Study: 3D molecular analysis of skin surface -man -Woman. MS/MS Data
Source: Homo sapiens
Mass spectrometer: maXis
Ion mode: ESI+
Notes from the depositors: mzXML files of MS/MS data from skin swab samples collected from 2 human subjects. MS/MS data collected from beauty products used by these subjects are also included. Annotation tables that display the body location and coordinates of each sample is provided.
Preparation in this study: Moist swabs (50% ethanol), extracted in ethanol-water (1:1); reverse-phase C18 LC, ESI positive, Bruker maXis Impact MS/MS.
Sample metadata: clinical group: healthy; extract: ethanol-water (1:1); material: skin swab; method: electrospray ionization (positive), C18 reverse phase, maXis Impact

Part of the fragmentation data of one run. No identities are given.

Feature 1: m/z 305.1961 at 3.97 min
strong (>30%): 209.004 245.151
medium (5-30%): 122.017 141.063 141.968 153.073 169.051 173.966 245.220 271.153

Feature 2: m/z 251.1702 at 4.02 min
strong (>30%): 93.067 135.045 173.140 208.879 210.961 211.994 222.109 223.925 249.153 249.215

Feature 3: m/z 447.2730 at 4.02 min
strong (>30%): 151.080 165.056 168.102 187.058 205.100 241.123 273.092 301.922 347.143 416.145

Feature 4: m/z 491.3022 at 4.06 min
strong (>30%): 102.866 124.085 133.081 155.098 177.111 221.137 229.122 268.145 319.129 473.255

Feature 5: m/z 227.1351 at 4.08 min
strong (>30%): 123.078 127.121 131.091 143.961 146.969 188.063 198.075 207.042 208.109 208.129

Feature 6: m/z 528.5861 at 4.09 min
strong (>30%): 133.085 219.118 221.137 243.144 261.101 263.150 265.165 298.174 298.674 315.194

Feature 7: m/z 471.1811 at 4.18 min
strong (>30%): 102.066 133.088 183.065 199.122 204.773 237.089 438.228 452.144 469.214 469.394

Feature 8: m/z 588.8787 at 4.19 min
strong (>30%): 133.082 221.139 261.112 279.853 280.169 443.305 545.244 571.678 580.956 586.866

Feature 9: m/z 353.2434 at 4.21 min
strong (>30%): 78.065 209.118 215.048 261.056 272.061 311.162 319.214 333.207 337.197 351.211

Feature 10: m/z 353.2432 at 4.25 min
strong (>30%): 101.136 141.973 145.106 177.165 183.097 193.125 233.156 279.105 333.211 351.199

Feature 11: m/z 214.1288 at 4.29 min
strong (>30%): 83.985 90.990 131.002 162.073 170.167 174.986 191.138 212.191

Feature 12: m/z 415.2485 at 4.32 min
strong (>30%): 177.053 181.049 217.154 227.122 245.138 267.110 315.156 343.770 352.223 377.251

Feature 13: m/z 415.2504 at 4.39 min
strong (>30%): 103.112 155.101 208.172 221.037 227.131 236.127 323.172 355.296 371.169 397.227

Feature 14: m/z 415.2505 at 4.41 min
strong (>30%): 97.098 107.080 123.143 167.069 179.080 219.908 299.176 331.064 397.307 413.224

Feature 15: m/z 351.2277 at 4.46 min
strong (>30%): 97.029 107.086 123.078 201.123 216.109 222.801 293.164 306.134 307.135 349.202

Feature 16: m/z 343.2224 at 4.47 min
strong (>30%): 127.078 135.075 137.027 137.062 153.018 157.869 240.249 285.084 291.195 297.100

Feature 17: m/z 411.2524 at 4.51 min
strong (>30%): 140.072 199.093 210.118 240.159 373.202 376.220 391.256 408.298 409.244 409.320

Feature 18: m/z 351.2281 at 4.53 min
strong (>30%): 99.045 118.055 127.069 131.073 289.191 311.155 312.959 317.127 349.143 349.197

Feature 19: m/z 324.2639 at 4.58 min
strong (>30%): 121.038 167.108 199.988 237.000 239.125 255.071 269.056 274.921 277.163 291.186

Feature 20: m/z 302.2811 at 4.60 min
strong (>30%): 266.246
medium (5-30%): 95.084 125.094 143.106 175.007 185.130 236.236 267.251 284.259 285.255

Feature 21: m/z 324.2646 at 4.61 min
strong (>30%): 161.114 177.077 203.084 208.764 279.157 285.275 290.143 322.040 322.244 324.266

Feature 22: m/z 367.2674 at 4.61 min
strong (>30%): 98.019 130.859 133.100 144.064 190.212 256.979 345.177 365.135 365.197 365.232

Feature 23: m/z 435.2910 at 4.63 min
strong (>30%): 135.112 150.047 189.220 237.760 296.682 375.162 375.252 402.313 417.242 433.261

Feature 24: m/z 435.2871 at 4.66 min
strong (>30%): 168.110 177.133 233.051 284.993 333.229 356.231 383.146 433.212 433.249 433.359

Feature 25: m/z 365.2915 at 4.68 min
strong (>30%): 156.886 262.210 305.018 307.273 314.150 328.083 331.223 340.700 355.162 359.073

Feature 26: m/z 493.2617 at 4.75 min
strong (>30%): 114.095 210.880 221.040 221.141 233.146 417.096 435.238 449.271 491.251 491.310

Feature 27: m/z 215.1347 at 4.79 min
strong (>30%): 105.051 153.016 172.097 174.034 174.991 175.041 213.071

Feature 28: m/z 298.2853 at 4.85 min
strong (>30%): 103.104 183.161 226.099 243.136 250.246 264.240 280.261 281.249
medium (5-30%): 145.101 169.087

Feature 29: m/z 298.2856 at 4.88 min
strong (>30%): 230.111 255.116 280.268 286.773
medium (5-30%): 155.051 212.090 238.083 257.244 279.234 283.048

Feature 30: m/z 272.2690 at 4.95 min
strong (>30%): 183.178 251.714 254.247
medium (5-30%): 116.972 179.200 190.089 200.008 224.244 237.233 238.243

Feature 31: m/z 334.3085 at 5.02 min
strong (>30%): 177.913 258.138 279.158 280.256 294.117 299.210 316.285 317.174 319.193 332.167

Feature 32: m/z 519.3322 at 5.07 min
strong (>30%): 122.028 136.064 136.836 153.085 197.111 205.052 251.120 295.159 384.231 517.192

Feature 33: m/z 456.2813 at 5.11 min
strong (>30%): 171.137 454.205
medium (5-30%): 165.862 251.152 316.175 363.734 372.958 434.246 454.521 454.776

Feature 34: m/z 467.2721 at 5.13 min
strong (>30%): 171.135 457.262 464.764
medium (5-30%): 253.126 421.167 423.237 441.229 451.201 456.254 456.753

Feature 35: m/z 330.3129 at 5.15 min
strong (>30%): 294.278
medium (5-30%): 120.081 149.132 171.112 217.149 228.225 231.112 264.269 290.273 295.286

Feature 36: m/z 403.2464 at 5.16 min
strong (>30%): 134.999 171.129 227.178 340.204 345.259 347.229 366.880 385.300 400.730 401.718

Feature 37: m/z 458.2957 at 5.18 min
strong (>30%): 109.102 172.138 232.124 275.123 349.146 393.125 430.229 443.272 455.193 456.220

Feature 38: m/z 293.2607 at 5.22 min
strong (>30%): 160.132
medium (5-30%): 85.931 95.046 123.017 136.083 142.126 215.139 235.053 247.134 252.991

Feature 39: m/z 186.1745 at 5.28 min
strong (>30%): 143.991 170.066 184.033 184.103

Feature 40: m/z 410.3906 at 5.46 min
strong (>30%): 153.016 267.192 275.201 302.912 303.192 349.004 350.351 367.017 407.711 408.244

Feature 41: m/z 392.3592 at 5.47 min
strong (>30%): 149.025 222.121 228.057 245.070 297.151 308.123 331.879 346.162 352.212 390.348

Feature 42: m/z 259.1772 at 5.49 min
strong (>30%): 109.102 111.954 167.134 173.009 188.140 197.975 198.068 257.250
medium (5-30%): 176.218 256.268

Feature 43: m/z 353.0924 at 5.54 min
strong (>30%): 95.084 130.998 221.158 238.159 269.055 293.207 296.123 313.192 333.210 351.196

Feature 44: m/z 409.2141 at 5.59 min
strong (>30%): 137.060 209.052 265.124 279.231 294.042 347.177 347.222 349.231 385.207 393.263

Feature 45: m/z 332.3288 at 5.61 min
strong (>30%): 153.046 207.138 208.087 223.063 266.285 286.195 296.305 314.304 315.174 325.131

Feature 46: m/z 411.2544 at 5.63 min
strong (>30%): 136.922 150.089 176.152 194.083 205.129 261.057 291.199 325.332 383.202 409.218

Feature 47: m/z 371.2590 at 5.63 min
strong (>30%): 123.081 125.063 145.106 184.965 204.212 255.236 268.258 311.126 341.943 369.256

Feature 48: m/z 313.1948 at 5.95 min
strong (>30%): 99.003 149.057 221.156 237.218 249.225 259.220 260.208 285.182 298.317
medium (5-30%): 311.170

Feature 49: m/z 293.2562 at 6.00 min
strong (>30%): 160.131
medium (5-30%): 92.054 147.027 149.042 161.133 171.091 190.157 245.186 273.213 275.201

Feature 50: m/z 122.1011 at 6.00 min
strong (>30%): 104.958 106.012 106.064 107.080 120.079

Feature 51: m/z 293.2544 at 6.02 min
strong (>30%): 160.132
medium (5-30%): 124.114 135.121 160.012 186.930 217.260 236.180 247.882 259.204 291.202

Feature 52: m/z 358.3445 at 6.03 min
strong (>30%): 149.129 165.025 185.176 196.884 239.060 251.019 258.279 273.043 297.296 350.739

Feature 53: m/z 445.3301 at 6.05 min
strong (>30%): 121.104 133.084 193.122 207.118 373.024 381.862 383.160 425.220 426.312 443.393

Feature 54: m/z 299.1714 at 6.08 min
strong (>30%): 115.049 156.873 202.065 213.170 216.173 217.184 230.226 256.195 288.140 297.197

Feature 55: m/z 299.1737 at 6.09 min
strong (>30%): 102.102 124.121 125.094 162.098 228.042 249.053 251.231 255.218 275.162 297.253

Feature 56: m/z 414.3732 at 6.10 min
strong (>30%): 102.090 123.081 271.087 295.265 296.262 358.165 368.250 374.212 375.685 394.322

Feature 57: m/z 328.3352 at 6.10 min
strong (>30%): 310.311
medium (5-30%): 126.133 133.033 165.130 195.107 207.172 257.749 281.307 285.269 312.294

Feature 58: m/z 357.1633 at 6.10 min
strong (>30%): 129.067 207.126 216.106 231.085 267.163 282.229 296.288 297.299 299.158 355.376

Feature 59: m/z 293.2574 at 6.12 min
strong (>30%): 160.131
medium (5-30%): 142.127 151.043 154.121 161.135 162.058 237.150 250.118 273.224 291.107

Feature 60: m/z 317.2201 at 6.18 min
strong (>30%): 315.226
medium (5-30%): 181.104 208.837 215.896 220.038 279.098 296.288 300.293 315.118 315.273

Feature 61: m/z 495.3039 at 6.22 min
strong (>30%): 109.100 227.202 307.170 313.206 329.841 374.001 424.830 450.761 493.287 493.326

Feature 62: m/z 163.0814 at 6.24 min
strong (>30%): 105.032 146.083
medium (5-30%): 106.035 114.970 119.058 120.076 133.084 145.074 161.016

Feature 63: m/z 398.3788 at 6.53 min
strong (>30%): 109.110 141.852 271.169 293.223 309.279 310.276 335.861 346.162 364.259 396.352

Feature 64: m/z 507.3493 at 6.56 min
strong (>30%): 98.972 225.167 240.170 301.218 319.230 403.972 414.022 421.223 437.796 504.527

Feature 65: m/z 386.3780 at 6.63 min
strong (>30%): 297.278
medium (5-30%): 151.017 172.949 231.127 261.816 324.324 325.235 335.143 343.700 364.977

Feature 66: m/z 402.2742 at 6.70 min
strong (>30%): 172.066 250.153 283.256 308.245 310.272 323.274 364.193 399.311 399.356 400.303

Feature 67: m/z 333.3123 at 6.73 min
strong (>30%): 91.053 119.091 151.096 209.153 226.189 230.894 286.157 287.172 331.108 331.219

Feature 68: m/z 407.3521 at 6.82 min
strong (>30%): 177.107 213.221 239.148 257.244
medium (5-30%): 196.134 221.135 240.152 301.276 349.179 363.304

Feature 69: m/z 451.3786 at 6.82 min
strong (>30%): 177.113 213.225 221.138 239.145 281.243 283.172 307.100 388.738 445.302 449.280

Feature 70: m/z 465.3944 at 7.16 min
strong (>30%): 103.852 133.086 177.112 251.162 255.227 271.266 283.173 350.181 421.340 463.328

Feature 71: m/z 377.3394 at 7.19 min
strong (>30%): 133.085 183.210 187.091 195.121 196.134 219.063 271.264 272.314 312.295 315.282

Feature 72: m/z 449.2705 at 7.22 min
strong (>30%): 369.295
medium (5-30%): 147.167 175.131 221.114 271.202 293.278 332.801 361.030 368.452 389.260

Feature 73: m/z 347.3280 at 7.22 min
strong (>30%): 141.160 151.094 162.969 217.096 250.991 285.175 302.210 307.826 333.316 345.156

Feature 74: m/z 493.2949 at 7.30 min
strong (>30%): 413.328 414.324
medium (5-30%): 111.124 148.974 260.890 385.134 453.213 460.306 490.304 491.283

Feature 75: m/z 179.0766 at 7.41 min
strong (>30%): 133.066 161.059
medium (5-30%): 76.069 90.043 103.050 118.036 128.993 134.064 162.063 179.074

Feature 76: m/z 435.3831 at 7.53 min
strong (>30%): 133.087 177.117 221.137 239.147 285.280 286.283
medium (5-30%): 76.899 283.259 329.297 345.289

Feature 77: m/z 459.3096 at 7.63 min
strong (>30%): 457.344
medium (5-30%): 171.133 284.283 311.284 430.312 456.295 456.338 457.269 457.392 457.781

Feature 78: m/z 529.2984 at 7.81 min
strong (>30%): 133.087 143.102 341.253 343.322 449.382 455.328 456.330 526.090 526.350 527.346

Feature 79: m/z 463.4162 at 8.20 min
strong (>30%): 239.199
medium (5-30%): 129.070 133.114 148.812 177.127 177.148 181.114 239.156 267.319 461.419

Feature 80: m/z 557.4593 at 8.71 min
strong (>30%): 331.210 522.886 553.881 554.388 554.886
medium (5-30%): 199.168 226.929 241.177 308.865 532.687

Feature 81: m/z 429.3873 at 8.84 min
strong (>30%): 226.951 426.360 427.298 427.364
medium (5-30%): 109.102 129.068 145.101 178.099 193.122 231.112

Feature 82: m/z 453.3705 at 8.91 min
strong (>30%): 123.042 133.084 135.000 235.160 273.278 325.286 356.240 360.736 371.151 403.333

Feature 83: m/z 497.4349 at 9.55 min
strong (>30%): 226.811 227.815 287.899 294.041 362.711 439.338 471.253 494.267 495.001 495.260

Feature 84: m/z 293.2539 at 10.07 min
strong (>30%): 160.133
medium (5-30%): 90.975 135.972 142.120 158.920 158.960 161.132 226.954 227.950 273.222

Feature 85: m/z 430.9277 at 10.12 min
strong (>30%): 158.958 226.948
medium (5-30%): 226.228 241.188 243.894 247.059 293.066 390.214 397.732 429.305
